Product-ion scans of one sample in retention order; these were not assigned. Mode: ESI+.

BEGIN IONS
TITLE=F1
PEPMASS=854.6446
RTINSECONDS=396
184.073 10
796.583 100
END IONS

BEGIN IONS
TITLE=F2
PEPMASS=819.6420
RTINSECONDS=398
184.073 38
185.076 6
760.583 10
761.589 100
END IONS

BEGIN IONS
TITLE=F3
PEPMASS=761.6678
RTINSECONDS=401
86.097 5
125.000 12
184.073 100
184.857 9
184.963 5
185.075 45
496.342 4
497.344 6
578.524 4
759.165 26
END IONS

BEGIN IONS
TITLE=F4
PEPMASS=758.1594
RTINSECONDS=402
184.073 100
185.076 5
END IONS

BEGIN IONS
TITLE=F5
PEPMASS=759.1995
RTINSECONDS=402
184.073 100
185.076 14
END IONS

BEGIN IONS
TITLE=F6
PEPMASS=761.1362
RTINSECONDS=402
86.097 4
125.000 9
184.073 100
185.075 13
496.340 3
758.160 4
759.159 4
END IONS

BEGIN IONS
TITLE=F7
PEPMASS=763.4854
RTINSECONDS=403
125.000 3
184.073 100
185.076 51
186.078 40
187.080 6
761.159 8
END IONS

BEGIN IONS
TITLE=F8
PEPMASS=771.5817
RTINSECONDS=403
184.073 58
185.076 7
599.502 9
723.494 14
760.584 100
761.589 7
END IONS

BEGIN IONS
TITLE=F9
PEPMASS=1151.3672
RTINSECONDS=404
184.073 4
723.484 4
723.503 4
724.479 4
760.583 90
761.606 5
782.567 100
783.545 3
783.574 7
1151.362 24
END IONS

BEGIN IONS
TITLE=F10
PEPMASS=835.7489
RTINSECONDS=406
86.097 4
124.999 10
184.072 100
184.856 5
184.961 6
185.074 37
524.370 4
525.374 5
652.537 3
832.941 30
END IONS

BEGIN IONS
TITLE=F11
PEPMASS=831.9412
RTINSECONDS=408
184.073 43
185.075 3
627.536 5
649.513 64
773.507 68
810.601 100
811.607 100
812.605 17
END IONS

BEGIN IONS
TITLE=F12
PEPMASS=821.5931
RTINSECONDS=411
184.073 18
649.519 13
773.506 12
810.601 100
811.602 12
812.608 7
813.611 8
814.618 5
END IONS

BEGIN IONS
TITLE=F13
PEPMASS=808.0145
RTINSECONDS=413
184.074 34
185.077 4
625.520 3
749.508 4
786.603 85
787.606 100
788.611 33
END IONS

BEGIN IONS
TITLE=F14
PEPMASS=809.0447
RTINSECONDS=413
184.073 100
603.532 19
625.517 68
626.523 19
749.511 80
750.515 25
786.602 50
787.604 64
788.612 67
789.614 32
END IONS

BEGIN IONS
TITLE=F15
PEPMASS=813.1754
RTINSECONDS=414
125.000 4
184.074 100
185.077 27
186.078 13
END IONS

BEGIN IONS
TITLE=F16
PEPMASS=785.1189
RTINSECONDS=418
125.000 4
184.074 100
185.076 8
723.492 4
750.515 4
760.592 10
761.578 9
782.559 4
782.588 7
783.585 6
END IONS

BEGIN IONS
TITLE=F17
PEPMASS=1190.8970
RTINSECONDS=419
184.071 7
749.517 6
774.603 12
786.598 89
787.604 53
808.580 100
809.587 48
810.594 14
832.577 6
1190.888 80
END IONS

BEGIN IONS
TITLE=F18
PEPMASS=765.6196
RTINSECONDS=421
184.073 6
579.540 11
580.536 100
624.547 18
765.611 71
END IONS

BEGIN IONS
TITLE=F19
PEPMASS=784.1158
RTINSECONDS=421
184.072 100
185.076 5
369.349 5
628.548 4
END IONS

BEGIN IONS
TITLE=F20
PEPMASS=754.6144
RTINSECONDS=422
262.252 16
264.268 8
351.217 6
369.355 33
556.544 13
574.559 46
613.548 40
719.564 8
736.609 100
737.560 5
END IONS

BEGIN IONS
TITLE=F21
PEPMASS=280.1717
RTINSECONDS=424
121.028 5
122.032 4
149.023 100
150.026 100
205.085 6
206.089 17
END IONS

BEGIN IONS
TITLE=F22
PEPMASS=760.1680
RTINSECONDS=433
184.073 100
185.076 6
END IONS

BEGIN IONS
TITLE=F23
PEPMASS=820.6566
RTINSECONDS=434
184.074 18
761.550 4
762.605 100
END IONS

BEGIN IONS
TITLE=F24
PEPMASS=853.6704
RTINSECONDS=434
184.075 4
301.138 6
302.154 4
574.523 46
575.523 100
766.625 4
766.645 11
795.607 8
853.661 95
END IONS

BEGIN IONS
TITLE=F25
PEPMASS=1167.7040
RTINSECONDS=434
204.088 3
616.172 71
622.606 2
640.632 14
784.565 2
784.594 2
964.713 3
964.746 4
1167.696 100
END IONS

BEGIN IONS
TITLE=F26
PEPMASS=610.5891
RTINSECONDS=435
59.062 4
189.163 4
259.244 4
369.351 100
610.592 25
END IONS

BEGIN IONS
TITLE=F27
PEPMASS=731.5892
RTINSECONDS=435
184.071 18
184.093 2
185.071 2
339.275 2
340.294 2
362.195 3
430.381 2
590.573 15
713.576 3
731.598 100
END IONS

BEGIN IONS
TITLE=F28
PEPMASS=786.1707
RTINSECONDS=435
184.073 100
185.076 4
END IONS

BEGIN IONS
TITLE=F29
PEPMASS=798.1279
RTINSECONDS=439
184.073 91
185.076 8
624.568 6
748.561 8
780.646 5
785.648 36
788.617 98
789.623 100
790.625 58
798.125 12
END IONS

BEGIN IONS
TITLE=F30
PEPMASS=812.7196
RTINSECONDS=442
125.000 5
184.073 100
185.076 35
788.618 3
794.664 17
810.078 11
810.595 5
END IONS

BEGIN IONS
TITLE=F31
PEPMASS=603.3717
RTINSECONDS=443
369.344 84
370.362 100
550.440 35
END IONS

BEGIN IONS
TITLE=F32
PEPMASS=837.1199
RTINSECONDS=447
146.982 13
184.072 24
559.411 5
631.565 21
632.569 15
653.548 79
654.552 68
777.544 84
778.543 100
837.122 30
END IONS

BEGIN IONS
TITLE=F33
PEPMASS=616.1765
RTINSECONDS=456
498.155 1
557.163 11
599.397 1
614.235 1
616.177 100
END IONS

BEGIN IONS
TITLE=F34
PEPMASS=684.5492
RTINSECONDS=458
339.288 34
369.355 9
495.267 9
551.325 7
607.394 10
611.406 11
643.286 8
666.466 9
667.469 100
684.558 96
END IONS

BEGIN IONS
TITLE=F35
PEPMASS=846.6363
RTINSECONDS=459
184.074 12
684.640 2
787.564 6
787.677 2
788.590 4
788.669 47
846.641 100
END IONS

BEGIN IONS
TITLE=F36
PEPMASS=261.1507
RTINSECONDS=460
98.967 32
98.974 100
140.002 25
159.002 81
159.035 54
160.000 40
160.036 13
220.111 16
242.934 66
END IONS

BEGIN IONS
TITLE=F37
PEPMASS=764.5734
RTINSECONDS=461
101.108 2
102.129 6
184.071 2
495.279 1
551.338 2
579.531 18
607.389 4
623.580 2
663.452 14
764.572 100
END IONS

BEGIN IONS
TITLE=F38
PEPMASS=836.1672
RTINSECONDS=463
652.602 49
653.606 49
776.596 85
777.597 100
836.168 13
END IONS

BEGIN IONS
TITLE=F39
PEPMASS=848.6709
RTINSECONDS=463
184.073 14
790.634 100
848.664 79
END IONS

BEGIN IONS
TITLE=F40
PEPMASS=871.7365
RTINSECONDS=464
184.073 12
813.686 100
871.742 20
END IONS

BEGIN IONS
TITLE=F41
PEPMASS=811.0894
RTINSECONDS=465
184.073 53
626.596 11
627.588 74
628.591 4
750.570 12
751.581 100
752.576 7
787.653 3
808.074 4
808.583 4
END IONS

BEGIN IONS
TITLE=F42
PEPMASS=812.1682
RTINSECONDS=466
184.073 100
628.589 13
629.547 43
751.580 14
753.546 70
787.671 64
788.676 48
809.655 68
810.656 73
812.164 38
END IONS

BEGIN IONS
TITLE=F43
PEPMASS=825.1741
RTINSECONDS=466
184.072 100
185.075 6
776.600 8
777.594 7
813.685 32
814.686 30
825.162 19
END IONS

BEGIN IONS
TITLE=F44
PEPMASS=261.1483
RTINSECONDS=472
98.973 28
98.980 11
99.980 100
140.001 9
140.980 9
158.993 9
159.030 47
160.007 9
178.066 40
244.109 35
END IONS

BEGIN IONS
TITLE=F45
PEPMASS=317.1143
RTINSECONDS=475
59.066 1
123.117 2
135.075 2
155.082 3
256.962 16
257.967 2
264.234 4
300.271 12
317.116 100
END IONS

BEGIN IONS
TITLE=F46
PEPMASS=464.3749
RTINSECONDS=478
74.097 100
341.017 17
343.009 17
343.030 6
429.084 7
431.091 14
447.111 7
447.127 15
END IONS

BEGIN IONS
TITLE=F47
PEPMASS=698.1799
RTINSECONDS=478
521.148 6
594.165 13
638.158 100
656.158 10
698.183 60
END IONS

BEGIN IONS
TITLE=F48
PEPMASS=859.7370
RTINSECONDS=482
184.073 13
801.685 100
END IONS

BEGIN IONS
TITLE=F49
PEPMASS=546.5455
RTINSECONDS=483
89.062 6
133.090 3
151.095 32
333.298 6
347.302 2
347.322 3
428.372 4
488.429 2
529.366 5
546.546 100
END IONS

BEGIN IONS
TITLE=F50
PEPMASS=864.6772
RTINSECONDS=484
184.073 47
667.652 28
684.658 21
685.650 92
777.654 22
804.570 21
806.556 43
806.589 44
847.415 18
847.707 100
END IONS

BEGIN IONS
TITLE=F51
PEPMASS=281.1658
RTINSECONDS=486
121.025 3
122.031 4
123.034 5
149.022 59
150.026 85
151.028 100
205.084 5
206.088 7
207.091 20
281.164 30
END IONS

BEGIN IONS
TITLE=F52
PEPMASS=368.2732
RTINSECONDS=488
88.112 100
89.115 45
90.116 8
102.091 8
199.970 9
312.207 9
323.306 10
351.213 9
351.244 17
351.281 8
END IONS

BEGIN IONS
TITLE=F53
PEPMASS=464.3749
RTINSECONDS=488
74.098 59
102.125 2
207.039 3
341.025 2
343.018 6
377.237 2
447.101 9
447.121 5
464.378 100
END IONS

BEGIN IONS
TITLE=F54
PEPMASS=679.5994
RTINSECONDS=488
59.061 100
369.348 25
370.354 12
380.291 13
382.301 8
408.330 9
581.528 10
581.553 11
603.573 19
619.184 25
END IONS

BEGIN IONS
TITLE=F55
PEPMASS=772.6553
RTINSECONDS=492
184.071 10
369.350 1
631.601 12
712.541 1
770.208 1
772.650 100
END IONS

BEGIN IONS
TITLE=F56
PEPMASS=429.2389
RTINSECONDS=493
149.098 8
163.110 21
165.090 100
177.091 10
187.114 10
191.110 9
205.123 16
219.140 14
373.297 12
401.340 15
END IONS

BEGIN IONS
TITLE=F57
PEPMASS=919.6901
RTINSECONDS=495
654.611 4
778.609 15
837.680 86
919.685 100
END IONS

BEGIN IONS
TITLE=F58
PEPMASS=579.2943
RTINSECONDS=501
301.141 100
579.292 17
END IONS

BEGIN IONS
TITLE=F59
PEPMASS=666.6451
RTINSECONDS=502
59.063 4
282.279 3
300.294 4
318.305 2
371.302 2
430.372 3
630.637 3
631.537 4
648.624 33
666.644 100
END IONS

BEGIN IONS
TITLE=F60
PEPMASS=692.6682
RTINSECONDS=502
59.063 4
301.141 28
302.146 19
413.267 65
414.270 100
692.664 82
END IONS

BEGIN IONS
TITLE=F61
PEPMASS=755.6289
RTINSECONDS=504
59.063 3
369.356 4
370.357 7
653.315 8
653.343 2
697.547 2
697.580 2
697.649 2
737.597 3
755.629 100
END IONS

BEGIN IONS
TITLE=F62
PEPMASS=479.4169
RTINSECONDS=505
88.112 100
89.115 23
END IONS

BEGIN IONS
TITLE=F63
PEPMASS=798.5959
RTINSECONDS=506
149.023 14
167.034 5
261.145 3
279.158 6
369.354 5
391.284 100
408.308 4
780.666 4
END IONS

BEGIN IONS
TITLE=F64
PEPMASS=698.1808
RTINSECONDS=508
295.223 13
369.351 100
521.139 15
579.156 4
594.151 5
594.179 13
638.159 99
656.175 15
663.571 12
698.178 69
END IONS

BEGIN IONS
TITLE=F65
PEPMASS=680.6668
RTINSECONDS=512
59.062 14
369.352 3
495.268 4
551.327 6
575.500 2
604.605 4
607.394 9
662.640 2
663.453 35
680.667 100
END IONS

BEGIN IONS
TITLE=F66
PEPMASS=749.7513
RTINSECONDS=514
102.127 23
264.274 6
344.234 6
369.354 13
370.353 17
371.357 14
630.610 12
648.621 15
732.610 9
749.748 100
END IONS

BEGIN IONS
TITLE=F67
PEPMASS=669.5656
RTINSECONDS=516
301.216 4
340.288 3
369.351 24
370.348 3
413.250 2
427.357 2
445.366 4
634.574 3
651.660 4
669.557 100
END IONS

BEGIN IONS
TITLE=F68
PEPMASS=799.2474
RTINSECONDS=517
59.062 6
149.023 3
167.033 2
184.076 3
391.283 15
392.288 14
717.549 1
737.441 2
741.585 2
799.253 100
END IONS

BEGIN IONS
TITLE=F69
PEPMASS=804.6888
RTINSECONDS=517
100.113 2
184.070 5
369.352 5
413.266 47
414.270 50
621.482 10
703.558 4
744.456 5
745.473 10
804.677 100
END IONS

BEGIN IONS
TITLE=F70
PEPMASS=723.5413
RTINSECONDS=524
161.132 3
301.215 5
302.219 4
319.226 6
320.229 4
369.352 78
370.356 100
670.565 6
688.576 14
706.584 8
END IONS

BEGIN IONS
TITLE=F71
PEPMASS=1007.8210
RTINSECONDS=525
282.279 29
310.310 6
583.509 3
611.541 20
722.512 6
727.565 16
728.565 64
729.572 100
990.783 73
END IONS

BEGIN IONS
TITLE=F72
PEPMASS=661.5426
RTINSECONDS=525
301.138 13
369.347 2
383.135 3
405.302 1
439.378 1
461.355 1
495.415 3
579.291 3
658.624 1
661.544 100
END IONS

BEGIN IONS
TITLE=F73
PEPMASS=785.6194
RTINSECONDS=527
59.063 4
184.073 29
185.079 6
369.350 5
698.555 21
703.564 100
723.526 8
727.563 92
741.536 13
767.674 5
END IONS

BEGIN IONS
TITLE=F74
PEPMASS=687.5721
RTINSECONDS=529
149.022 5
205.087 2
279.158 5
280.161 3
319.225 2
369.353 36
391.285 11
392.291 16
669.559 3
687.573 100
END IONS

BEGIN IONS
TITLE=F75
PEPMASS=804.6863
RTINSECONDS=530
102.127 9
369.343 3
375.182 3
413.263 72
414.269 54
621.482 10
703.570 7
744.637 4
745.472 5
804.684 100
END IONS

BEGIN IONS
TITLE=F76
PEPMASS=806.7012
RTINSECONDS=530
102.128 16
184.072 71
414.275 5
623.489 4
724.528 5
744.451 5
789.672 4
804.016 4
806.698 100
END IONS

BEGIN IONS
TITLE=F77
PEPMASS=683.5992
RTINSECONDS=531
165.091 6
410.333 4
427.356 23
445.365 16
579.542 3
647.643 3
665.661 17
666.445 3
666.476 3
683.597 100
END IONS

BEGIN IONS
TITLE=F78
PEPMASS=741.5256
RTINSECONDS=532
59.062 1
282.278 1
359.227 1
373.195 1
725.535 1
739.172 2
741.531 100
END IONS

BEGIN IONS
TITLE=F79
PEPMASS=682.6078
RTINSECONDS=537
293.212 6
300.292 7
369.350 6
383.312 23
385.349 33
409.333 27
577.520 36
646.645 11
664.660 100
665.463 39
END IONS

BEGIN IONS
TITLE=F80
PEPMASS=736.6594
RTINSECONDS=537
88.112 15
178.999 7
369.358 14
383.368 100
431.281 16
683.577 8
701.577 67
719.499 5
719.533 7
719.599 20
END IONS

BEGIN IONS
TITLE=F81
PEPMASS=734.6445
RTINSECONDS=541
88.112 10
184.073 3
383.367 2
435.349 4
437.364 4
601.521 6
616.182 6
674.217 1
717.596 1
734.639 100
END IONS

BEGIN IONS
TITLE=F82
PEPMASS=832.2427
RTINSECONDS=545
184.071 3
221.081 3
281.050 6
341.018 2
355.070 18
429.087 3
503.106 3
649.511 9
773.508 11
832.242 100
END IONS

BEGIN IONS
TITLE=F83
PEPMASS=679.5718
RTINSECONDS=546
337.271 29
338.281 26
369.351 20
619.179 12
619.203 19
619.502 17
644.608 100
644.647 13
661.601 17
662.623 56
END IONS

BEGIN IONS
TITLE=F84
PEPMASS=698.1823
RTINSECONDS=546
369.350 7
370.355 11
371.354 3
521.143 11
594.166 18
638.159 100
656.169 10
698.180 61
END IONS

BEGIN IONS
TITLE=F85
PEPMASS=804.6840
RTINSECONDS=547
102.127 5
413.267 93
414.270 100
621.485 14
745.484 16
804.688 35
END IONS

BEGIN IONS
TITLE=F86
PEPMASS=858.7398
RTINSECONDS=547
184.072 13
763.492 2
763.521 1
775.539 2
793.556 3
798.637 2
799.513 1
823.600 2
855.860 1
858.731 100
END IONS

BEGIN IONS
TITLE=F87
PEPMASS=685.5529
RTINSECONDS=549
317.211 8
369.352 20
411.348 1
412.354 2
439.381 4
440.382 9
467.411 6
468.414 15
496.447 3
685.562 100
END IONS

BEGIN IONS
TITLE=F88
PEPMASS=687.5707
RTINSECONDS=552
149.022 6
279.159 6
280.164 4
319.223 4
369.351 2
370.355 2
383.331 50
391.285 13
392.288 18
687.569 100
END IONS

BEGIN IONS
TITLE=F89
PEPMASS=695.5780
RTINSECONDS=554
309.240 2
327.238 6
369.352 38
580.539 48
695.580 100
END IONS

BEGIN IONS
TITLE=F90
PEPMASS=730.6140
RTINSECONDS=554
327.233 4
367.337 8
369.351 100
695.578 20
730.604 61
END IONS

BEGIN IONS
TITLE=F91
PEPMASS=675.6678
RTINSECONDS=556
360.351 32
638.591 4
640.628 100
641.687 4
642.090 6
642.284 9
642.484 3
642.667 17
658.639 8
675.665 9
END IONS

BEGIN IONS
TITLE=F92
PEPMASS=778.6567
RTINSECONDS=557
221.046 6
237.041 2
461.290 3
473.329 13
491.342 3
642.630 4
696.589 11
743.621 49
761.628 8
778.661 100
END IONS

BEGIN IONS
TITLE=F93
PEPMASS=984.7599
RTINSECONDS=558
303.233 3
367.337 5
369.351 77
623.503 4
663.491 3
671.577 42
706.617 26
949.772 7
967.733 14
984.764 100
END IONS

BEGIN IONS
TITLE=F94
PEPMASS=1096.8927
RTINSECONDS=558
303.230 7
367.335 11
369.349 100
391.285 10
671.568 40
671.596 13
706.612 25
END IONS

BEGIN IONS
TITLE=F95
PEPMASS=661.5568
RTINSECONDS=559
203.182 3
275.195 7
293.210 20
301.135 4
361.353 4
369.351 100
383.361 3
642.638 4
643.641 51
661.555 45
END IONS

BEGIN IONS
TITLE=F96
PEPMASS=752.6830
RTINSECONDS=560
74.097 15
88.112 100
345.270 6
468.368 6
637.545 6
711.571 7
END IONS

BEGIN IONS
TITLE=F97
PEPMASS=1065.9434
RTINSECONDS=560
149.022 8
279.158 5
360.351 4
391.286 100
408.316 5
640.630 73
658.643 5
675.667 36
1048.873 8
1065.944 57
END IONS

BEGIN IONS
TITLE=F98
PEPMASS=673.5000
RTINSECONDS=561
135.113 5
175.142 4
261.248 4
285.224 12
303.232 73
358.340 18
369.353 24
370.355 29
371.362 38
638.617 100
END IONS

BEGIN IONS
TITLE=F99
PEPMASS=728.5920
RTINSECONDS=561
343.228 32
369.352 100
711.574 51
728.582 36
END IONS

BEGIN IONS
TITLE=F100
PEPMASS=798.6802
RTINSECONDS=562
88.112 12
149.022 6
167.035 2
184.073 1
279.156 2
391.284 33
680.624 6
682.609 1
780.555 5
798.675 100
END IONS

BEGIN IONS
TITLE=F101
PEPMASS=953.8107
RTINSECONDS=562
149.020 5
205.086 10
279.161 45
360.363 7
577.502 6
578.505 8
622.294 8
640.632 100
675.668 75
846.549 10
END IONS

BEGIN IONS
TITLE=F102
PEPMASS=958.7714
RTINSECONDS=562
301.140 26
663.461 4
680.622 100
958.777 76
END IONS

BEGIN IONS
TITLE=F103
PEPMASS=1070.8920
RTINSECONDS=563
184.072 1
413.267 34
663.457 4
663.567 2
680.502 1
680.621 43
792.558 2
969.826 2
1070.876 100
END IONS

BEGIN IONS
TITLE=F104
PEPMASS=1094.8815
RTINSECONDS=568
319.227 33
369.353 40
687.570 100
704.596 23
709.366 9
1029.838 4
1077.707 6
1094.878 76
END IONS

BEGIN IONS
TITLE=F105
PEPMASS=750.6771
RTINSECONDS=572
88.113 20
750.676 100
END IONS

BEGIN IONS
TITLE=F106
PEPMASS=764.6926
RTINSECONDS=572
102.128 21
369.354 5
413.267 1
579.533 27
616.183 3
617.182 12
682.630 1
729.616 1
762.255 1
764.687 100
END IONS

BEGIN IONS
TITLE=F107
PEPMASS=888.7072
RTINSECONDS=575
543.443 4
567.441 2
575.504 6
589.484 3
591.495 2
615.500 6
621.489 4
623.508 4
871.731 15
888.714 100
END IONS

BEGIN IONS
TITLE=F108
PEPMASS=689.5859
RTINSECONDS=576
191.145 2
301.218 4
303.232 3
319.228 13
320.229 2
321.242 17
369.350 52
370.354 4
371.361 4
689.579 100
END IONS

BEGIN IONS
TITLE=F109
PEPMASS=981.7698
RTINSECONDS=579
59.062 2
281.050 3
355.070 3
429.088 5
430.086 2
431.086 2
503.109 3
504.110 2
505.107 2
981.776 100
END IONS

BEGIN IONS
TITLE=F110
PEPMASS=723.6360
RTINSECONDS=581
59.061 3
369.356 2
370.352 3
608.571 3
663.425 1
663.446 1
663.468 1
706.487 1
706.595 1
723.630 100
END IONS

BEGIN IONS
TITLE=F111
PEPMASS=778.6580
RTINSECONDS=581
221.048 14
461.295 5
473.331 21
491.339 5
522.526 7
725.613 10
743.622 93
760.753 4
761.636 14
778.656 100
END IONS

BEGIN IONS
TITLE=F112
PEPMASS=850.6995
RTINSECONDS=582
295.066 10
547.353 14
755.624 8
799.634 44
815.661 85
817.642 12
832.568 9
832.609 11
833.677 9
850.709 100
END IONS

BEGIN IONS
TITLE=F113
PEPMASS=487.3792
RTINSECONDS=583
151.072 4
165.091 13
177.089 5
191.107 4
203.107 11
205.118 5
231.144 6
427.352 47
445.367 46
487.379 100
END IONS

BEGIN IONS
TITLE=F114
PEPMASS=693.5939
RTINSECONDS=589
59.061 5
301.143 23
302.143 27
303.141 12
303.157 4
413.267 40
414.271 100
415.273 60
633.170 15
693.591 81
END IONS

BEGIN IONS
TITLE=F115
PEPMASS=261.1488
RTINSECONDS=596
98.974 100
139.996 23
140.977 25
141.003 25
158.998 30
160.022 12
160.037 18
164.957 12
201.026 74
201.071 47
END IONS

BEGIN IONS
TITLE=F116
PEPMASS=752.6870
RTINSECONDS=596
88.112 16
89.120 1
369.365 1
637.537 2
692.226 6
692.501 1
717.599 1
717.670 5
744.020 2
752.691 100
END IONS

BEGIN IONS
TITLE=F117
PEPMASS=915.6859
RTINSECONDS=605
88.112 1
577.515 1
578.517 1
601.510 1
602.523 2
603.534 8
604.533 19
616.502 1
898.758 5
915.691 100
END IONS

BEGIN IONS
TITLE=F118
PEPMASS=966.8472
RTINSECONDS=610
88.113 10
429.374 3
430.378 3
445.369 1
488.433 2
489.437 2
625.527 1
653.553 2
951.744 3
966.840 100
END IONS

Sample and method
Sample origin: Mus musculus
Treatment: high-fat diet
Time: 24 weeks of age
Material: plasma
Strain: C57BL/6
Title: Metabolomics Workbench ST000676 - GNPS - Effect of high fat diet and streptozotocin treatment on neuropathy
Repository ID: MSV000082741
